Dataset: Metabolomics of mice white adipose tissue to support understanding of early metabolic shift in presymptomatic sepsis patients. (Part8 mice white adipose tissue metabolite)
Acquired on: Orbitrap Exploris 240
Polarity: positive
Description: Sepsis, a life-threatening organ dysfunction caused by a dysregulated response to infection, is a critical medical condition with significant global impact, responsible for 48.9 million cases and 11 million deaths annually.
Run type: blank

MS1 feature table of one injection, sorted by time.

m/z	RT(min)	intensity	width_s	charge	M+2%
89.076	1.23	4.1e4	3	-	-
106.086	1.23	3.5e4	5	-	-
113.107	1.23	3.1e4	4	-	-
323.962	1.23	2.4e4	3	-	-
271.897	1.24	2.7e4	15	-	-
276.873	1.24	2.5e4	55	-	-
142.165	1.24	2.4e4	66	-	-
158.977	1.24	2.2e4	17	-	-
244.886	1.24	1.9e4	16	-	-
505.830	1.25	4.5e4	16	-	-
235.894	1.25	2.6e4	21	-	-
280.889	1.25	2.0e4	75	-	-
164.948	1.27	6.1e4	46	-	-
114.066	1.27	5.7e4	19	-	-
180.967	1.27	2.9e4	17	-	-
306.895	1.27	2.1e4	12	-	-
279.884	1.27	2.0e4	15	-	-
130.982	1.27	1.9e4	10	-	-
104.107	1.28	4.1e5	4	-	-
97.966	1.28	5.3e4	14	-	-
121.105	1.28	4.3e4	3	-	-
294.884	1.28	3.8e4	40	-	-
93.980	1.28	2.3e4	73	-	-
217.884	1.28	2.3e4	21	-	-
152.972	1.28	2.2e4	15	-	-
180.087	1.28	2.0e4	46	-	-
162.164	1.28	1.9e4	4	-	-
309.870	1.28	1.9e4	15	-	-
150.112	1.29	2.9e4	7	-	-
184.073	1.30	3.1e4	18	-	-
389.808	1.30	2.9e4	15	-	-
178.956	1.30	2.4e4	16	-	-
479.853	1.30	2.3e4	16	-	-
177.956	1.32	2.0e5	49	-	-
164.128	1.33	2.2e4	3	-	-
416.816	1.33	1.9e4	15	-	-
181.951	1.34	3.9e4	17	-	-
281.876	1.34	2.9e4	16	-	-
318.792	1.35	6.6e4	15	-	-
118.943	1.36	2.0e5	45	-	-
257.247	1.36	1.6e5	321	-	-
115.963	1.36	1.2e5	78	-	-
163.940	1.36	1.1e5	17	-	-
73.969	1.38	4.1e5	27	-	-
252.897	1.38	1.1e5	35	-	-
85.028	1.39	4.3e5	3	-	-
68.130	1.39	3.0e5	3	-	-
68.129	1.39	1.9e5	4	-	-
134.961	1.39	1.8e5	28	-	-
72.961	1.39	1.3e5	5	-	-
66.116	1.40	2.8e5	3	-	-
66.115	1.40	2.5e5	3	-	-
400.800	1.40	1.7e5	29	-	-
193.151	1.40	1.6e5	4	-	-
281.899	1.40	1.3e5	20	-	-
121.954	1.40	1.2e5	6	-	-
158.962	1.40	9.6e4	10	-	-
381.801	1.40	8.6e4	8	-	-
282.883	1.41	1.5e5	20	-	-
246.863	1.41	1.3e5	5	-	-
116.962	1.41	8.9e4	5	-	-
159.946	1.42	1.1e5	6	-	-
418.811	1.43	6.1e4	91	-	-
104.107	1.45	6.8e4	4	-	-
145.954	1.45	3.0e4	172	-	-
401.802	1.45	2.4e4	34	-	-
252.144	1.48	1.2e5	4	-	-
70.065	1.48	4.5e4	17	-	-
74.953	1.49	3.8e4	31	-	-
115.087	1.50	2.5e4	6	-	-
132.077	1.53	6.1e4	2	-	-
280.905	1.53	3.6e4	20	-	-
152.972	1.53	2.4e4	8	-	-
96.982	1.55	7.8e4	154	-	-
119.090	1.55	6.6e4	157	-	-
439.785	1.55	2.5e4	9	-	-
70.048	1.55	2.1e4	33	-	-
73.969	1.56	2.9e5	23	-	-
252.144	1.56	2.5e5	4	-	-
163.940	1.56	2.3e5	11	-	-
484.828	1.56	1.7e5	41	1	18
480.836	1.56	1.6e5	22	-	-
463.809	1.56	1.4e5	4	-	-
470.812	1.56	1.4e5	4	-	-
482.835	1.56	1.2e5	5	-	-
460.830	1.56	1.0e5	11	-	-
112.051	1.56	9.5e4	3	-	-
467.801	1.56	9.0e4	152	-	-
481.818	1.56	7.8e4	7	-	-
485.811	1.56	7.6e4	153	-	-
114.066	1.56	7.5e4	155	-	-
164.948	1.56	7.5e4	31	-	-
363.790	1.56	7.3e4	155	-	-
461.830	1.56	6.8e4	8	-	-
181.951	1.56	6.6e4	8	-	-
488.822	1.56	6.3e4	4	-	-
146.938	1.56	6.0e4	55	-	-
180.967	1.56	5.9e4	6	-	-
445.798	1.56	5.5e4	11	-	-
94.065	1.56	5.0e4	4	-	-
